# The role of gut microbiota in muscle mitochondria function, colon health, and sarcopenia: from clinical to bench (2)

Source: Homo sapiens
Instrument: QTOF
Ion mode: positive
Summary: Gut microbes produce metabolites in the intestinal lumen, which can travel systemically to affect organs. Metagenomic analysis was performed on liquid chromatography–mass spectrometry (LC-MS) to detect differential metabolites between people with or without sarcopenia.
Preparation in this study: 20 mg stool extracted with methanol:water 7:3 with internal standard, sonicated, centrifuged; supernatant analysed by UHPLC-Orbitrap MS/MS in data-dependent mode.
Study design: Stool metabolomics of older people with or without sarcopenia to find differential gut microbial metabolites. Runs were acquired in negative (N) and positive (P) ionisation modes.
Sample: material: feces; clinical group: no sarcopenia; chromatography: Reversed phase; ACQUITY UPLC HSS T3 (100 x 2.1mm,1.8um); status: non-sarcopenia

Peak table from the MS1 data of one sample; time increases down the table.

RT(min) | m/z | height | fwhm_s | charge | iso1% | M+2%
0.82 | 285.1 | 5.1e2 | 4 | - | - | -
0.83 | 294.0 | 8.2e2 | 2 | - | - | -
0.83 | 287.2 | 7.0e2 | 2 | - | - | -
0.83 | 123.1 | 6.4e2 | 2 | - | - | -
0.83 | 152.1 | 6.0e2 | 2 | - | - | -
0.83 | 102.1 | 5.4e2 | 4 | - | - | -
0.83 | 69.1 | 4.7e2 | 5 | - | - | -
0.84 | 78.0 | 1.8e3 | 3 | - | - | -
0.84 | 282.2 | 1.8e3 | 2 | 1 | 21 | -
0.84 | 155.1 | 1.7e3 | 3 | - | - | -
0.84 | 124.0 | 9.8e2 | 2 | - | - | -
0.84 | 100.1 | 9.2e2 | 2 | - | - | -
0.84 | 347.1 | 7.2e2 | 4 | - | - | -
0.84 | 70.1 | 6.8e2 | 2 | - | - | -
0.84 | 302.2 | 6.7e2 | 3 | - | - | -
0.84 | 206.1 | 6.0e2 | 3 | - | - | -
0.84 | 342.1 | 5.1e2 | 2 | - | - | -
0.84 | 157.1 | 4.8e2 | 2 | - | - | -
0.84 | 55.1 | 1.2e3 | 2 | - | - | -
0.84 | 231.2 | 1.1e3 | 3 | - | - | -
0.84 | 194.1 | 6.3e2 | 3 | - | - | -
0.84 | 319.2 | 6.1e2 | 2 | - | - | -
0.84 | 175.1 | 4.7e2 | 3 | - | - | -
0.84 | 85.0 | 4.2e2 | 2 | - | - | -
0.85 | 245.1 | 1.5e3 | 2 | - | - | -
0.85 | 186.1 | 1.0e3 | 2 | - | - | -
0.85 | 423.1 | 1.0e3 | 3 | - | - | -
0.85 | 227.1 | 6.7e2 | 3 | - | - | -
0.85 | 525.1 | 5.0e2 | 3 | - | - | -
0.86 | 182.1 | 9.4e2 | 3 | - | - | -
0.86 | 244.1 | 2.9e2 | 4 | - | - | -
0.86 | 437.1 | 2.7e2 | 2 | - | - | -
0.87 | 337.1 | 1.8e3 | 1 | - | - | -
0.87 | 297.1 | 1.6e3 | 2 | - | - | -
0.87 | 112.1 | 1.4e3 | 4 | - | - | -
0.87 | 214.1 | 1.3e3 | 2 | - | - | -
0.87 | 353.1 | 1.3e3 | 2 | - | - | -
0.87 | 203.1 | 1.3e3 | 3 | - | - | -
0.87 | 257.0 | 1.1e3 | 3 | - | - | -
0.87 | 103.0 | 5.0e2 | 9 | - | - | -
0.88 | 274.1 | 1.8e3 | 3 | - | - | -
0.88 | 116.0 | 1.5e3 | 4 | - | - | -
0.88 | 132.0 | 1.5e3 | 3 | - | - | -
0.88 | 383.0 | 1.4e3 | 3 | - | - | -
0.88 | 277.1 | 5.3e2 | 2 | - | - | -
0.88 | 317.0 | 3.4e2 | 3 | - | - | -
0.88 | 117.0 | 3.2e2 | 2 | - | - | -
0.89 | 243.0 | 1.3e3 | 4 | - | - | -
0.89 | 303.0 | 1.2e3 | 3 | - | - | -
0.89 | 119.1 | 1.1e3 | 5 | - | - | -
0.89 | 83.0 | 1.1e3 | 6 | - | - | -
0.89 | 401.0 | 8.9e2 | 2 | - | - | -
0.89 | 122.5 | 7.9e2 | 6 | - | - | -
0.89 | 275.0 | 7.8e2 | 3 | - | - | -
0.89 | 279.0 | 7.5e2 | 4 | - | - | -
0.89 | 417.0 | 7.2e2 | 2 | - | - | -
0.89 | 75.0 | 6.7e2 | 7 | - | - | -
0.89 | 83.5 | 5.5e2 | 7 | - | - | -
0.89 | 197.0 | 5.0e2 | 12 | - | - | -
0.89 | 385.0 | 4.9e2 | 2 | - | - | -
0.89 | 145.1 | 1.7e3 | 5 | - | - | -
0.89 | 91.0 | 1.6e3 | 6 | - | - | -
0.89 | 129.5 | 1.3e3 | 4 | - | - | -
0.89 | 335.0 | 1.2e3 | 3 | - | - | -
0.89 | 117.0 | 1.2e3 | 4 | - | - | -
0.89 | 181.0 | 1.0e3 | 5 | - | - | -
0.89 | 333.0 | 9.7e2 | 7 | - | - | -
0.89 | 102.1 | 8.4e2 | 4 | - | - | -
0.89 | 413.0 | 8.3e2 | 3 | - | - | -
0.89 | 82.0 | 7.4e2 | 7 | - | - | -
0.89 | 131.1 | 6.9e2 | 2 | - | - | -
0.89 | 263.0 | 6.5e2 | 4 | - | - | -
0.89 | 98.5 | 5.8e2 | 11 | - | - | -
0.89 | 74.5 | 5.8e2 | 7 | - | - | -
0.89 | 339.0 | 4.4e2 | 2 | - | - | -
0.90 | 90.5 | 1.3e3 | 6 | - | - | -
0.90 | 171.1 | 1.0e3 | 4 | - | - | -
0.90 | 156.1 | 6.7e2 | 3 | - | - | -
0.90 | 159.1 | 5.0e2 | 2 | - | - | -
0.91 | 105.1 | 9.3e2 | 5 | - | - | -
0.91 | 128.1 | 4.0e2 | 5 | - | - | -
0.91 | 309.0 | 3.5e2 | 7 | - | - | -
0.92 | 250.2 | 6.5e2 | 2 | - | - | -
0.92 | 215.0 | 3.8e2 | 7 | - | - | -
0.92 | 162.1 | 3.5e2 | 3 | - | - | -
0.92 | 74.0 | 3.5e2 | 2 | - | - | -
0.92 | 127.1 | 2.8e2 | 2 | - | - | -
0.93 | 195.0 | 8.0e2 | 13 | - | - | -
0.93 | 158.2 | 6.0e2 | 7 | - | - | -
0.93 | 368.0 | 4.2e2 | 8 | - | - | -
0.93 | 136.1 | 3.2e2 | 3 | - | - | -
0.94 | 242.0 | 9.6e2 | 6 | - | - | -
0.94 | 137.5 | 5.7e2 | 11 | - | - | -
0.94 | 273.0 | 4.0e2 | 11 | - | - | -
0.94 | 63.0 | 2.9e2 | 5 | - | - | -
0.94 | 132.1 | 1.4e3 | 3 | - | - | -
0.94 | 213.1 | 1.2e3 | 3 | - | - | -
0.94 | 129.5 | 1.1e3 | 3 | - | - | -
0.94 | 352.0 | 6.4e2 | 7 | - | - | -
0.94 | 243.1 | 5.5e2 | 3 | - | - | -
0.94 | 85.0 | 3.1e2 | 8 | - | - | -
0.95 | 144.1 | 1.7e3 | 3 | - | - | -
0.95 | 51.5 | 6.8e2 | 12 | - | - | -
0.95 | 123.1 | 5.4e2 | 4 | - | - | -
0.96 | 216.2 | 1.5e3 | 2 | - | - | -
0.96 | 124.0 | 1.4e3 | 4 | - | - | -
0.96 | 330.0 | 1.3e3 | 8 | - | - | -
0.96 | 227.1 | 1.2e3 | 2 | - | - | -
0.96 | 183.1 | 6.2e2 | 6 | - | - | -
0.96 | 62.0 | 5.0e2 | 10 | - | - | -
0.96 | 78.0 | 4.5e2 | 7 | - | - | -
0.96 | 336.0 | 4.2e2 | 7 | - | - | -
0.96 | 114.1 | 4.1e2 | 3 | - | - | -
0.97 | 106.0 | 1.9e3 | 8 | - | - | -
0.97 | 110.1 | 1.4e3 | 2 | - | - | -
0.97 | 145.0 | 1.3e3 | 8 | - | - | -
0.97 | 223.0 | 5.7e2 | 7 | - | - | -
0.97 | 135.1 | 5.1e2 | 4 | - | - | -
0.97 | 293.0 | 3.7e2 | 11 | - | - | -
0.98 | 130.1 | 1.1e3 | 4 | - | - | -
0.98 | 61.0 | 1.1e3 | 12 | - | - | -
0.98 | 130.1 | 8.3e2 | 8 | - | - | -
0.98 | 66.0 | 7.4e2 | 11 | - | - | -
0.98 | 271.0 | 7.3e2 | 10 | - | - | -
0.98 | 153.1 | 6.4e2 | 7 | - | - | -
0.98 | 98.5 | 5.9e2 | 6 | - | - | -
0.98 | 107.0 | 3.1e2 | 6 | - | - | -
0.98 | 134.9 | 2.9e2 | 5 | - | - | -
0.99 | 210.0 | 1.1e3 | 10 | - | - | -
0.99 | 83.0 | 5.2e2 | 2 | - | - | -
0.99 | 149.0 | 3.7e2 | 6 | - | - | -
0.99 | 55.1 | 1.0e3 | 3 | - | - | -
0.99 | 182.1 | 4.6e2 | 4 | - | - | -
0.99 | 141.1 | 3.8e2 | 2 | - | - | -
0.99 | 91.5 | 3.6e2 | 9 | - | - | -
1.00 | 122.1 | 1.9e3 | 3 | - | - | -
1.00 | 151.0 | 7.8e2 | 9 | - | - | -
1.01 | 123.1 | 1.0e3 | 3 | - | - | -
1.01 | 108.1 | 6.8e2 | 4 | - | - | -
1.02 | 206.1 | 8.4e2 | 2 | - | - | -
1.02 | 117.0 | 7.4e2 | 5 | - | - | -
1.02 | 114.1 | 3.4e2 | 3 | - | - | -
1.02 | 194.0 | 2.6e2 | 5 | - | - | -
1.03 | 69.1 | 1.3e3 | 3 | - | - | -
1.03 | 157.1 | 9.1e2 | 2 | - | - | -
1.03 | 149.1 | 6.4e2 | 3 | - | - | -
1.03 | 152.1 | 3.2e2 | 3 | - | - | -
1.04 | 155.1 | 9.8e2 | 9 | - | - | -
1.04 | 171.1 | 5.1e2 | 6 | - | - | -
1.04 | 63.0 | 2.7e2 | 2 | - | - | -
1.06 | 194.1 | 1.6e3 | 6 | - | - | -
1.06 | 99.1 | 5.1e2 | 3 | - | - | -
1.07 | 491.2 | 6.9e2 | 4 | - | - | -
1.08 | 244.1 | 4.5e2 | 3 | - | - | -
1.08 | 187.1 | 4.4e2 | 4 | - | - | -
1.08 | 197.1 | 3.2e2 | 6 | - | - | -
1.09 | 112.1 | 1.7e3 | 5 | - | - | -
1.09 | 124.1 | 8.8e2 | 4 | - | - | -
1.09 | 260.2 | 3.2e2 | 4 | - | - | -
1.09 | 185.1 | 7.0e2 | 4 | - | - | -
1.09 | 178.1 | 4.8e2 | 4 | - | - | -
1.10 | 227.1 | 1.4e3 | 4 | - | - | -
1.10 | 203.1 | 4.3e2 | 4 | - | - | -
1.11 | 181.1 | 1.6e3 | 2 | - | - | -
1.11 | 100.1 | 1.1e3 | 4 | - | - | -
1.11 | 245.1 | 8.1e2 | 5 | - | - | -
1.11 | 96.0 | 7.9e2 | 3 | - | - | -
1.11 | 241.1 | 7.1e2 | 3 | - | - | -
1.11 | 242.0 | 5.5e2 | 3 | - | - | -
1.11 | 190.1 | 5.5e2 | 2 | - | - | -
1.11 | 149.1 | 3.3e2 | 6 | - | - | -
1.12 | 219.1 | 1.3e3 | 3 | - | - | -
1.12 | 226.1 | 1.2e3 | 2 | - | - | -
1.12 | 245.2 | 1.0e3 | 2 | - | - | -
1.12 | 80.1 | 8.2e2 | 2 | - | - | -
1.12 | 189.1 | 7.4e2 | 5 | - | - | -
1.12 | 78.0 | 5.9e2 | 2 | - | - | -
1.12 | 195.1 | 5.7e2 | 4 | - | - | -
1.12 | 97.0 | 3.9e2 | 3 | - | - | -
1.12 | 246.1 | 3.7e2 | 3 | - | - | -
1.12 | 269.2 | 3.1e2 | 2 | - | - | -
1.13 | 84.1 | 1.8e3 | 3 | - | - | -
1.13 | 423.1 | 1.8e3 | 3 | - | - | -
1.13 | 168.1 | 1.4e3 | 2 | - | - | -
1.13 | 175.1 | 1.4e3 | 2 | - | - | -
1.13 | 204.1 | 1.2e3 | 3 | - | - | -
1.13 | 200.1 | 1.2e3 | 3 | - | - | -
1.13 | 439.1 | 1.1e3 | 3 | - | - | -
1.13 | 70.1 | 1.1e3 | 3 | - | - | -
1.13 | 152.1 | 1.1e3 | 3 | - | - | -
1.13 | 212.1 | 7.7e2 | 3 | - | - | -
1.13 | 254.1 | 7.4e2 | 3 | - | - | -
1.13 | 121.1 | 7.3e2 | 3 | - | - | -
1.13 | 288.2 | 6.9e2 | 3 | - | - | -
1.13 | 186.1 | 6.8e2 | 4 | - | - | -
1.13 | 347.1 | 5.8e2 | 3 | - | - | -
1.13 | 210.1 | 5.6e2 | 3 | - | - | -
1.13 | 244.1 | 4.9e2 | 2 | - | - | -
1.13 | 229.1 | 4.6e2 | 7 | - | - | -
1.13 | 119.0 | 4.5e2 | 2 | - | - | -
